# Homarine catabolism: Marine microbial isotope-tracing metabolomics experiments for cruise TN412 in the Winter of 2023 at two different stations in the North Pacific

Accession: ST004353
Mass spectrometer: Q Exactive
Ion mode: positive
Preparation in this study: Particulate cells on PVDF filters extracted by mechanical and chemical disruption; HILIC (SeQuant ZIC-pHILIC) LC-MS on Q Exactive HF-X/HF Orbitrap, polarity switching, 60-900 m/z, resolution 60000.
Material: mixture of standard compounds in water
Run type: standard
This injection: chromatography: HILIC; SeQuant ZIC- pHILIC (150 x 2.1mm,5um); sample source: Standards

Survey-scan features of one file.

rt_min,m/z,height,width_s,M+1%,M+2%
7.96,228.232,4.4e4,14,-,-
7.96,111.805,3.9e4,14,-,-
7.96,112.421,3.6e4,10,-,-
7.97,102.067,2.0e5,7,-,-
7.97,122.071,2.0e5,6,-,-
7.97,117.066,1.8e5,4,-,-
7.97,105.074,1.4e5,44,-,-
7.97,128.082,1.3e5,5,-,-
7.97,89.072,1.1e5,10,-,-
7.97,165.114,9.4e4,5,-,-
7.97,60.045,9.0e4,103,-,-
7.97,127.087,6.1e4,10,-,-
7.97,88.051,5.5e4,22,-,-
7.97,329.280,4.7e4,11,-,-
7.99,118.420,8.6e4,8,-,-
7.99,527.189,4.4e4,13,-,-
8.00,120.972,6.2e4,28,-,-
8.00,383.400,5.5e4,18,-,-
8.00,118.181,4.7e4,11,-,-
8.00,144.066,4.2e4,18,-,-
8.00,139.050,4.1e4,18,-,-
8.02,117.754,8.9e4,16,-,-
8.04,204.123,1.4e5,16,-,-
8.04,100.040,8.5e4,20,-,-
8.04,274.057,8.5e4,23,-,-
8.04,199.169,4.2e4,21,-,-
8.04,102.055,4.0e4,15,-,-
8.04,338.082,4.0e4,7,-,-
8.05,172.097,4.5e4,27,-,-
8.07,235.165,5.0e4,7,-,-
8.07,230.248,3.8e4,7,-,-
8.08,117.992,6.6e4,13,-,-
8.08,64.017,3.6e4,10,-,-
8.08,227.152,3.5e4,12,-,-
8.10,80.050,8.2e4,23,-,-
8.11,338.056,3.4e4,11,-,-
8.13,501.174,1.4e5,15,-,-
8.13,236.073,8.8e4,59,-,-
8.13,118.020,5.0e4,4,-,-
8.13,105.045,4.6e4,48,-,-
